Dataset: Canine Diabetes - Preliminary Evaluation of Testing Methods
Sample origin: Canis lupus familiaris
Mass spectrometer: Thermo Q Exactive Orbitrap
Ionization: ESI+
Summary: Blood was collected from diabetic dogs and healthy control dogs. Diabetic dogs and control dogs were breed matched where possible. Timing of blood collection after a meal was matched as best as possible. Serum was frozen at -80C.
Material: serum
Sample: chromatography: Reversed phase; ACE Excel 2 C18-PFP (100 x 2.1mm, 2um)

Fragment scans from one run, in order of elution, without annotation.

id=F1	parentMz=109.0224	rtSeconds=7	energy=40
> 56.9650: 2
> 67.0541: 2
> 72.9371: 6
> 74.9976: 4
> 77.9985: 7
> 84.0029: 1
> 86.0065: 11
> 87.0040: 100
> 90.9477: 5
> 95.0117: 3
> 96.0094: 27

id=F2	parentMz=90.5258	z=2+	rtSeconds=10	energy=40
> 56.9651: 100
> 58.5048: 7
> 60.0448: 2
> 67.5100: 40
> 74.9754: 1
> 76.5152: 56
> 79.0179: 7
> 85.5206: 15
> 87.0041: 1
> 88.0233: 10
> 97.0286: 1
> 113.9635: 1

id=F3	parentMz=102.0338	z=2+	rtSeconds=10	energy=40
> 55.0546: 17
> 56.0580: 2
> 56.9651: 100
> 58.5048: 8
> 59.0494: 7
> 60.0448: 18
> 60.9580: 2
> 67.5100: 46
> 70.0126: 2
> 74.9756: 2
> 76.5152: 48
> 79.0179: 25
> 83.0491: 7
> 84.9596: 4
> 85.0285: 2
> 85.5205: 8
> 88.0231: 30
> 97.0284: 3

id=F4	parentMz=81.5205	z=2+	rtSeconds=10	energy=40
> 53.0388: 5
> 54.0341: 2
> 56.9651: 100
> 58.5049: 4
> 59.5213: 7
> 60.9580: 4
> 67.5100: 53
> 68.5265: 4
> 69.5071: 1
> 71.0293: 8
> 74.9754: 3
> 76.5151: 53
> 78.5122: 1
> 79.0544: 8
> 85.5206: 8
> 88.0235: 1

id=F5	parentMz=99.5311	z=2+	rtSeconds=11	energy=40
> 56.9651: 82
> 58.5048: 5
> 60.0448: 14
> 67.5100: 34
> 76.5151: 100
> 79.0178: 10
> 81.0699: 8
> 85.5206: 62
> 87.0040: 17
> 88.0040: 5
> 88.0232: 21
> 94.5254: 5
> 96.0095: 5
> 97.0097: 10
> 97.0285: 6
> 113.9635: 12
> 115.9638: 5
> 131.9742: 7

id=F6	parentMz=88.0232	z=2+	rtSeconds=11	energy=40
> 56.9650: 100
> 58.5047: 5
> 60.0447: 16
> 67.5100: 28
> 70.0651: 7
> 71.0130: 3
> 71.0494: 4
> 74.9752: 4
> 76.5152: 83
> 77.0126: 2
> 77.0168: 2
> 79.0178: 5
> 85.5206: 50
> 88.0231: 5
> 94.5260: 2

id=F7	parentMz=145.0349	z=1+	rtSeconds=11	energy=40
> 56.9650: 18
> 57.0337: 1
> 71.0494: 1
> 78.9970: 4
> 81.0697: 1
> 84.9597: 100
> 85.0288: 1
> 85.9634: 3
> 97.0077: 15
> 99.0035: 4
> 102.9703: 25
> 116.9653: 1
> 118.0350: 1
> 118.9671: 1
> 120.9806: 14
> 121.9661: 4
> 122.0191: 55
> 138.9906: 1

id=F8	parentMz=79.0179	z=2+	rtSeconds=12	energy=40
> 56.9651: 100
> 58.5048: 5
> 60.0448: 4
> 67.5100: 37
> 74.9755: 2
> 76.5152: 45
> 79.0179: 2
> 85.5205: 10
> 88.0235: 2

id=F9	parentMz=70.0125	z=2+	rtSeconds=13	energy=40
> 53.0026: 8
> 56.9651: 100
> 63.1428: 3
> 67.5100: 44
> 76.5151: 47
> 77.6643: 4
> 78.5522: 3
> 83.8484: 3
> 85.5203: 8
> 90.4030: 3
> 121.8032: 3
> 125.1358: 3
> 137.5968: 3

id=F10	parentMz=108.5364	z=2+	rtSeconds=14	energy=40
> 56.9651: 55
> 60.0448: 26
> 67.0545: 23
> 67.5099: 20
> 76.5152: 100
> 79.0180: 4
> 80.0496: 12
> 81.0446: 10
> 81.0699: 14
> 85.5205: 67
> 86.0065: 6
> 88.0231: 16
> 96.0444: 4
> 97.0092: 7
> 97.0285: 19
> 97.9916: 4
> 116.0016: 13
> 134.0125: 24

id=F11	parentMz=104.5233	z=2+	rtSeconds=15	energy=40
> 56.9652: 71
> 58.0655: 72
> 60.0448: 10
> 60.0810: 100
> 60.9580: 25
> 61.0398: 8
> 67.5100: 12
> 67.9350: 9
> 69.5067: 12
> 76.5151: 12
> 78.5120: 9
> 84.9594: 31
> 87.0440: 8
> 90.0198: 7
> 90.5128: 10
> 91.0102: 9
> 95.0495: 7
> 123.0140: 12

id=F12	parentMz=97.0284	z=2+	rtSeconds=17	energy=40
> 55.0547: 11
> 56.0499: 11
> 56.9651: 88
> 60.0448: 29
> 67.5101: 16
> 69.0336: 16
> 69.0451: 8
> 70.0290: 8
> 70.0402: 9
> 76.5151: 100
> 79.0543: 8
> 80.0130: 15
> 83.5228: 8
> 85.5206: 68
> 88.0234: 9
> 97.0286: 45
> 116.0016: 8
> 134.0120: 14

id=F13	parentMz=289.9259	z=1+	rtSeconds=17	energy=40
> 52.0716: 20
> 54.6150: 18
> 58.6292: 20
> 77.6398: 18
> 84.9595: 100
> 88.7728: 19
> 119.4877: 23
> 124.2756: 21
> 142.5719: 21
> 210.9213: 40

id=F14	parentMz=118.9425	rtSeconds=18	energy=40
> 56.9426: 3
> 58.0655: 4
> 59.0732: 4
> 60.0448: 100
> 72.9372: 4
> 90.9478: 5
> 97.0078: 2
> 108.9580: 2

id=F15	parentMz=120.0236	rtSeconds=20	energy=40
> 56.9651: 8
> 60.0448: 100
> 61.0398: 23
> 61.0480: 5
> 72.9372: 3
> 78.9970: 4
> 84.9597: 37
> 90.9477: 2
> 97.0077: 23
> 102.9703: 11
> 108.9584: 1
> 120.0235: 16

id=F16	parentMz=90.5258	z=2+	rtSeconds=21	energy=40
> 56.9651: 100
> 58.5048: 8
> 60.0447: 1
> 60.9579: 1
> 67.5100: 45
> 74.9754: 2
> 76.5151: 52
> 79.0179: 9
> 85.5204: 11
> 88.0232: 10

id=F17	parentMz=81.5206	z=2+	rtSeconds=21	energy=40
> 53.0388: 4
> 54.0341: 1
> 56.9651: 100
> 58.5048: 5
> 59.5215: 1
> 60.9580: 11
> 67.5100: 41
> 68.5264: 2
> 69.5070: 9
> 71.0291: 7
> 74.9754: 4
> 76.5151: 45
> 78.5120: 10
> 79.0541: 7
> 85.5207: 8
> 88.0232: 1
> 97.0072: 1

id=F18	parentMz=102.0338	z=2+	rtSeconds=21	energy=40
> 55.0546: 24
> 56.9651: 100
> 57.0339: 4
> 57.0702: 5
> 58.5047: 7
> 59.0493: 8
> 60.0447: 42
> 60.9579: 4
> 67.5099: 37
> 76.5152: 39
> 78.5115: 5
> 79.0178: 23
> 83.0490: 9
> 84.9596: 57
> 85.0284: 9
> 85.5205: 7
> 88.0231: 25
> 120.9806: 8

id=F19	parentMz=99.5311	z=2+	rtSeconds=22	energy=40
> 56.9651: 94
> 57.0451: 2
> 58.5049: 6
> 60.0448: 13
> 67.5101: 30
> 71.0492: 5
> 72.0444: 8
> 74.9754: 5
> 76.5151: 100
> 77.0127: 2
> 79.0178: 14
> 81.0701: 4
> 85.5204: 75
> 87.0040: 3
> 88.0232: 26
> 94.5257: 3
> 97.0081: 5
> 97.0284: 7

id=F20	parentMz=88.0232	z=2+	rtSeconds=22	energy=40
> 56.9651: 100
> 58.5049: 4
> 60.0447: 13
> 67.5100: 33
> 70.0653: 4
> 71.0130: 2
> 71.0494: 2
> 74.9754: 4
> 76.5152: 72
> 77.0131: 2
> 77.0170: 2
> 79.0178: 4
> 85.5206: 39
> 88.0231: 6
> 94.5260: 2

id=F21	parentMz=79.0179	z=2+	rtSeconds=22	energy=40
> 56.9651: 100
> 58.5048: 4
> 60.0447: 3
> 67.5100: 30
> 74.9753: 2
> 76.5151: 46
> 77.0171: 1
> 79.0178: 2
> 85.5204: 9
> 88.0231: 2
> 97.0073: 1

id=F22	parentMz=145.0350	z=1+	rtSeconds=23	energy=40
> 56.9651: 19
> 84.9597: 100
> 85.0285: 1
> 85.9631: 3
> 97.0076: 6
> 99.0032: 1
> 102.9703: 29
> 105.0035: 2
> 116.9654: 5
> 118.0350: 1
> 118.9671: 1
> 120.9806: 11
> 121.9662: 1
> 122.0190: 20
> 128.0197: 1
> 134.0121: 1
> 136.0455: 2
> 138.9920: 1

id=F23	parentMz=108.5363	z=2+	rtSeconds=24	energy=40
> 56.9651: 60
> 60.0447: 33
> 67.0543: 24
> 67.5100: 15
> 71.9293: 5
> 72.9372: 5
> 76.5151: 100
> 79.0177: 10
> 79.0543: 5
> 81.0700: 14
> 85.5204: 83
> 88.0231: 28
> 90.9032: 5
> 90.9477: 5
> 94.5253: 4
> 97.0286: 20
> 116.0017: 12
> 134.0123: 21

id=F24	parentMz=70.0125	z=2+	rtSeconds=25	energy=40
> 53.0026: 4
> 56.9651: 100
> 58.5049: 3
> 65.5340: 3
> 67.5100: 39
> 76.5152: 41
> 138.2545: 2

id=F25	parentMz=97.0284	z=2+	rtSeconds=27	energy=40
> 56.0498: 12
> 56.9651: 100
> 60.0448: 23
> 67.5101: 19
> 69.0337: 18
> 69.0447: 7
> 69.0699: 7
> 70.0289: 6
> 70.0399: 7
> 76.5151: 98
> 79.0177: 8
> 79.0543: 8
> 80.0131: 13
> 83.5229: 9
> 85.5204: 86
> 97.0286: 43
> 116.0022: 6
> 134.0121: 12

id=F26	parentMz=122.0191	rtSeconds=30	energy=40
> 56.9652: 27
> 60.9867: 3
> 61.0398: 8
> 67.0543: 3
> 78.9970: 7
> 84.9598: 98
> 86.9556: 2
> 88.0229: 3
> 94.0398: 2
> 95.0491: 5
> 96.0448: 2
> 97.0077: 51
> 99.0032: 7
> 102.9705: 26
> 105.0031: 5
> 105.0333: 3
> 122.0191: 100

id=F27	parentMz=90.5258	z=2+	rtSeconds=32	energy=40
> 56.9650: 100
> 58.5048: 8
> 67.5100: 44
> 74.9753: 2
> 76.5151: 56
> 77.0171: 1
> 79.0179: 8
> 85.5206: 12
> 88.0231: 10
> 97.0285: 2

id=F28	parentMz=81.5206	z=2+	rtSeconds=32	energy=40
> 53.0389: 3
> 56.9651: 100
> 58.5048: 5
> 59.5213: 1
> 60.9580: 11
> 67.5100: 39
> 69.5069: 7
> 71.0291: 5
> 74.9757: 1
> 76.5151: 45
> 78.5119: 8
> 79.0219: 1
> 79.0543: 4
> 85.5203: 7
> 87.5170: 1
> 88.0231: 1

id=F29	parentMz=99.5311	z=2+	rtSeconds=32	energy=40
> 55.0181: 2
> 56.9651: 100
> 58.5048: 9
> 60.0447: 12
> 67.5100: 41
> 71.0490: 4
> 72.0446: 9
> 74.9753: 2
> 76.5151: 90
> 77.0129: 2
> 79.0179: 18
> 81.0701: 1
> 85.5204: 50
> 87.0040: 3
> 88.0231: 26
> 94.5257: 4
> 97.0075: 8
> 97.0285: 5

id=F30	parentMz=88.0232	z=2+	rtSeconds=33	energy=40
> 56.9651: 100
> 58.5047: 4
> 60.0448: 10
> 67.5100: 38
> 70.0652: 3
> 74.9756: 2
> 76.5152: 65
> 77.0129: 2
> 79.0179: 6
> 85.5205: 30
> 88.0230: 7

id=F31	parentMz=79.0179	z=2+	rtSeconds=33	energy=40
> 56.9651: 100
> 58.5048: 4
> 60.0448: 2
> 67.5100: 34
> 68.0118: 1
> 74.9754: 2
> 76.5151: 45
> 77.0170: 1
> 79.0179: 2
> 85.5203: 10
> 88.0232: 3
> 97.0078: 5

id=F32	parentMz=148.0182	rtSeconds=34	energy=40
> 56.9651: 4
> 71.9295: 6
> 72.0807: 3
> 73.0842: 5
> 78.9970: 12
> 84.9597: 39
> 88.9528: 7
> 97.0077: 100
> 102.9705: 9
> 107.9500: 3
> 120.0234: 22
> 120.9806: 5
> 125.0024: 3
> 125.9611: 9
> 130.0077: 7
> 130.0285: 3
> 138.0340: 12
> 148.0182: 28

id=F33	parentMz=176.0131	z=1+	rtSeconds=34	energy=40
> 55.9347: 15
> 72.9370: 2
> 78.9971: 14
> 84.9597: 3
> 90.9480: 5
> 97.0077: 76
> 106.9920: 20
> 114.9717: 2
> 125.0024: 100
> 125.9608: 3
> 128.9509: 7
> 135.9449: 2
> 138.0340: 9
> 146.9613: 9
> 153.9560: 2
> 158.0024: 6
> 166.0286: 7
> 176.0136: 9

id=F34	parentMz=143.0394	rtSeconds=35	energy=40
> 55.0545: 2
> 56.9425: 5
> 56.9651: 12
> 72.9370: 4
> 78.9971: 2
> 84.9597: 100
> 90.9477: 3
> 97.0078: 8
> 102.9704: 25
> 113.9635: 4
> 120.0235: 9
> 120.9807: 10
> 131.9740: 4
> 138.9915: 2

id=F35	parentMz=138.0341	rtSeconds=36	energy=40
> 55.9347: 3
> 56.9426: 7
> 56.9652: 9
> 72.9370: 9
> 79.9489: 2
> 81.0335: 2
> 84.9597: 42
> 90.9476: 17
> 97.0078: 11
> 102.9701: 10
> 108.9580: 6
> 109.9586: 1
> 114.9702: 12
> 115.9693: 10
> 118.9430: 2
> 120.0235: 3
> 120.9807: 7
> 138.0337: 100

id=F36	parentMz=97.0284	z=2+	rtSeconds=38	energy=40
> 53.7349: 7
> 55.0548: 9
> 56.0498: 24
> 56.9650: 100
> 60.0448: 11
> 62.4120: 5
> 67.5100: 24
> 69.0337: 27
> 69.0449: 6
> 76.5151: 71
> 77.0130: 6
> 77.4525: 5
> 78.9970: 25
> 80.0129: 7
> 85.5205: 46
> 97.0285: 52
> 133.2343: 6
> 161.2150: 6

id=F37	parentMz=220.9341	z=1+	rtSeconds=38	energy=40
> 50.8360: 2
> 51.3848: 2
> 69.1025: 2
> 74.4589: 2
> 90.9766: 100

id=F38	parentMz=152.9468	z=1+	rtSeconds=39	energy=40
> 97.0079: 100
> 106.0031: 14
> 107.0007: 17
> 113.1400: 12
> 125.0028: 26

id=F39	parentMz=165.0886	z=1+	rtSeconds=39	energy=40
> 51.0546: 95
> 54.5999: 95
> 89.7028: 97
> 95.4597: 99
> 99.3471: 100
> 153.6224: 95

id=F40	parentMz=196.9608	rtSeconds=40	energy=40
> 65.2527: 69
> 72.3403: 76
> 79.0301: 69
> 90.9769: 100
> 135.0658: 78

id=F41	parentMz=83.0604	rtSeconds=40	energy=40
> 56.1619: 100

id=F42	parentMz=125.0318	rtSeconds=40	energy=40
> 69.3101: 52
> 80.0364: 51
> 81.2844: 52
> 82.9447: 73
> 84.9598: 100
> 95.3428: 53
> 102.1468: 55

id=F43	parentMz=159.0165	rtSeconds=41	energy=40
> 53.6846: 1
> 80.9481: 1
> 90.9766: 100

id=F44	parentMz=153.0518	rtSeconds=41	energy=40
> 58.5728: 87
> 74.5704: 81
> 92.0829: 100

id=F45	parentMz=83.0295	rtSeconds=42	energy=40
> 66.4579: 77
> 66.7902: 100

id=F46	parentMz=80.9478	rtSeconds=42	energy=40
> 53.7143: 2
> 64.0714: 2
> 64.6996: 2
> 80.9478: 100

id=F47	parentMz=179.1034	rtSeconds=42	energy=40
> 73.0094: 10
> 80.9478: 49
> 120.0029: 13
> 133.0371: 100
> 158.9741: 11

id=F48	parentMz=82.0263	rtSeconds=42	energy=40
> 80.9478: 100
> 81.0448: 18
> 81.9281: 4
> 82.0525: 26

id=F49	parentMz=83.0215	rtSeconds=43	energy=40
> 51.9766: 22
> 55.0546: 34
> 56.0498: 100

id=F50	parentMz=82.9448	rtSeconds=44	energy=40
> 55.0227: 9
> 55.0547: 100
> 56.0497: 54
> 82.9450: 51

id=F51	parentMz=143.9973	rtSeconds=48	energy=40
> 55.0181: 2
> 55.0544: 2
> 56.9651: 18
> 57.0338: 2
> 60.0447: 4
> 61.0287: 1
> 69.0337: 1
> 83.0493: 2
> 84.0443: 3
> 84.9597: 100
> 85.0285: 28
> 98.0598: 2
> 99.0443: 1
> 102.9705: 27
> 120.9808: 13
> 126.0552: 1
> 135.0078: 2
> 138.9915: 2

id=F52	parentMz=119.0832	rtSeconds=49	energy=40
> 58.0655: 87
> 59.0733: 100
> 60.0766: 7

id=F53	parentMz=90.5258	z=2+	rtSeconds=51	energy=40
> 56.9651: 100
> 58.5049: 6
> 67.5100: 44
> 68.0116: 1
> 74.9757: 2
> 76.5152: 51
> 77.0171: 1
> 79.0178: 9
> 85.5205: 8
> 88.0233: 10

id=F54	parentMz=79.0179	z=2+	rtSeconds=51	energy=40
> 56.9651: 100
> 58.5048: 5
> 60.0447: 1
> 61.0398: 3
> 67.5100: 38
> 68.0118: 1
> 74.9754: 2
> 76.5152: 43
> 79.0182: 1
> 85.5206: 6
> 88.0230: 3
> 97.0078: 2

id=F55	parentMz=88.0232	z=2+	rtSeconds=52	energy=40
> 56.9651: 100
> 58.5048: 3
> 60.0447: 8
> 67.5100: 30
> 69.0337: 3
> 70.0652: 4
> 71.0128: 2
> 71.0492: 6
> 74.9755: 3
> 76.5151: 60
> 77.0126: 4
> 79.0180: 6
> 85.5204: 25
> 86.0178: 6
> 88.0229: 8
> 97.0285: 2

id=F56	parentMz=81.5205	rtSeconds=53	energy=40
> 53.0389: 8
> 56.9651: 100
> 60.9580: 13
> 65.0861: 1
> 71.0290: 4
> 74.9754: 2
> 75.0411: 1
> 78.9660: 1
> 79.0542: 5

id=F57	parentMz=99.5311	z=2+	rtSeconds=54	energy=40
> 55.0181: 2
> 56.9651: 100
> 58.5049: 6
> 60.0446: 9
> 67.5100: 46
> 69.0335: 2
> 71.0490: 4
> 72.0444: 11
> 74.9752: 4
> 76.5151: 79
> 77.0127: 9
> 79.0178: 23
> 83.0128: 2
> 85.5204: 28
> 86.0180: 5
> 88.0232: 25
> 97.0078: 14
> 97.0282: 4

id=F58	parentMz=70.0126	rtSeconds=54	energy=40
> 53.0028: 3
> 56.9651: 100
> 67.5099: 42
> 68.0496: 4

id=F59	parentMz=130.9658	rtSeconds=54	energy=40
> 87.0554: 5
> 90.0547: 100
> 114.0661: 3
> 115.0499: 2

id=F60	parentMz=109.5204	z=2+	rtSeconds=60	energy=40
> 56.9651: 100
> 57.0338: 15
> 60.0448: 3
> 67.0544: 12
> 76.5151: 17
> 82.0651: 3
> 84.0150: 13
> 85.0284: 17
> 85.5204: 10
> 88.0232: 4
> 89.0070: 20
> 90.9029: 7
> 97.0286: 4
> 98.0123: 45
> 107.0176: 18
> 133.0171: 7
> 158.9962: 9
> 177.0067: 4

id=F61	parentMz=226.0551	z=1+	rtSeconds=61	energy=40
> 72.9370: 94
> 113.9639: 100
> 114.0662: 66
> 171.9435: 41
> 196.1084: 46
> 203.9387: 58

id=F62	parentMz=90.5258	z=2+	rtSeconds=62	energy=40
> 56.0022: 1
> 56.9651: 100
> 58.5048: 7
> 67.5100: 44
> 74.9754: 1
> 76.5151: 51
> 77.0170: 1
> 79.0179: 7
> 85.5204: 11
> 88.0232: 10
> 97.0281: 1

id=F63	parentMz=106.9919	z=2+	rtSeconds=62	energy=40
> 56.9651: 27
> 60.0446: 11
> 60.9580: 10
> 62.8086: 4
> 63.7127: 5
> 64.5599: 5
> 65.9937: 5
> 67.8263: 5
> 71.8972: 5
> 71.9295: 8
> 78.9973: 10
> 79.0542: 49
> 80.0496: 6
> 88.9528: 25
> 97.0076: 100
> 99.3358: 5
> 125.9609: 11
> 158.8961: 5

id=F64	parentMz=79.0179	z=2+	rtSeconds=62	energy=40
> 56.0021: 1
> 56.9650: 100
> 58.5048: 4
> 67.5100: 36
> 74.9754: 2
> 76.5151: 49
> 79.0178: 2
> 85.5206: 9
> 88.0231: 2
> 97.0077: 1

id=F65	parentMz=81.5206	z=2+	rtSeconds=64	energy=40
> 53.0388: 4
> 54.0343: 1
> 56.0344: 1
> 56.9651: 100
> 58.5048: 9
> 60.9581: 13
> 67.5101: 37
> 69.5067: 7
> 71.0291: 1
> 76.5151: 54
> 78.5120: 9
> 79.0543: 5
> 85.5206: 8
> 88.0231: 2
> 100.9578: 1
> 150.5440: 1

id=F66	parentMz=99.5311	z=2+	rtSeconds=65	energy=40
> 55.0180: 2
> 56.9651: 100
> 58.5048: 6
> 60.0446: 7
> 67.5101: 37
> 71.0492: 5
> 72.0445: 12
> 74.9754: 4
> 76.5151: 75
> 77.0127: 7
> 78.9970: 3
> 79.0178: 22
> 85.5204: 33
> 86.0179: 2
> 87.0038: 2
> 88.0232: 27
> 97.0078: 13
> 97.0285: 4

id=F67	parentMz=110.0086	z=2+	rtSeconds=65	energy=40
> 56.9651: 100
> 67.0544: 9
> 67.5100: 25
> 76.5151: 51
> 79.0178: 53
> 79.4893: 6
> 81.0334: 9
> 82.0651: 23
> 83.0491: 10
> 83.0605: 8
> 85.5206: 33
> 87.0041: 31
> 88.0231: 79
> 97.0078: 7
> 97.0286: 11
> 98.0178: 8
> 105.0032: 8
> 143.5732: 6

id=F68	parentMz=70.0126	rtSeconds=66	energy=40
> 56.9651: 100
> 66.4414: 2
> 67.5100: 39

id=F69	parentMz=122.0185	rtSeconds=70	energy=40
> 56.9651: 36
> 57.0338: 3
> 60.9867: 2
> 61.0399: 16
> 73.0845: 3
> 78.9971: 7
> 79.0179: 3
> 84.9597: 100
> 85.9630: 2
> 88.0231: 12
> 95.0488: 3
> 97.0077: 35
> 99.0029: 8
> 102.9704: 28
> 105.0033: 8
> 122.0191: 66

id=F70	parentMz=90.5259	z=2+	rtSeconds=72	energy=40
> 55.0182: 1
> 56.9651: 100
> 58.5049: 5
> 61.0287: 2
> 67.5100: 40
> 72.9371: 2
> 74.9756: 2
> 76.5152: 62
> 79.0179: 8
> 85.5205: 13
> 88.0233: 11

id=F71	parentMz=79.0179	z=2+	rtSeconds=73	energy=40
> 56.9651: 100
> 58.5048: 4
> 60.0447: 2
> 63.9978: 3
> 67.5100: 37
> 74.9754: 2
> 76.5152: 49
> 77.0171: 2
> 79.0216: 4
> 85.5205: 7
> 88.0231: 3

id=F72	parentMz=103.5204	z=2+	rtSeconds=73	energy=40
> 55.0183: 15
> 56.9651: 100
> 58.0654: 12
> 60.0449: 7
> 60.0810: 5
> 67.5100: 12
> 73.5099: 5
> 74.9752: 4
> 76.5151: 17
> 82.5152: 7
> 84.9597: 29
> 92.0124: 4
> 97.9912: 5
> 101.0177: 4
> 110.9754: 17
> 128.9857: 36
> 146.9962: 56
> 165.0064: 13

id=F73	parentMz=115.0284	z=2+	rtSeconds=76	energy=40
> 55.0182: 24
> 56.9651: 100
> 67.5099: 14
> 69.0337: 8
> 69.0701: 18
> 70.0652: 23
> 72.9373: 13
> 76.5151: 21
> 79.0177: 7
> 82.5154: 8
> 88.0232: 10
> 93.0368: 9
> 97.9912: 7
> 100.9911: 6
> 110.9756: 14
> 128.9855: 34
> 146.9966: 50
> 165.0064: 16

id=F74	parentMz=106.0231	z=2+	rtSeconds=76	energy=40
> 55.0183: 15
> 56.9651: 100
> 60.0447: 3
> 67.5100: 16
> 76.5151: 19
> 79.0180: 5
> 88.0229: 3
> 88.9528: 3
> 94.0010: 20
> 97.0077: 17
> 103.0062: 32
> 110.9753: 4
> 112.0120: 3
> 116.0022: 3
> 123.0140: 6
> 128.9857: 16
> 146.9961: 47
> 165.0071: 18
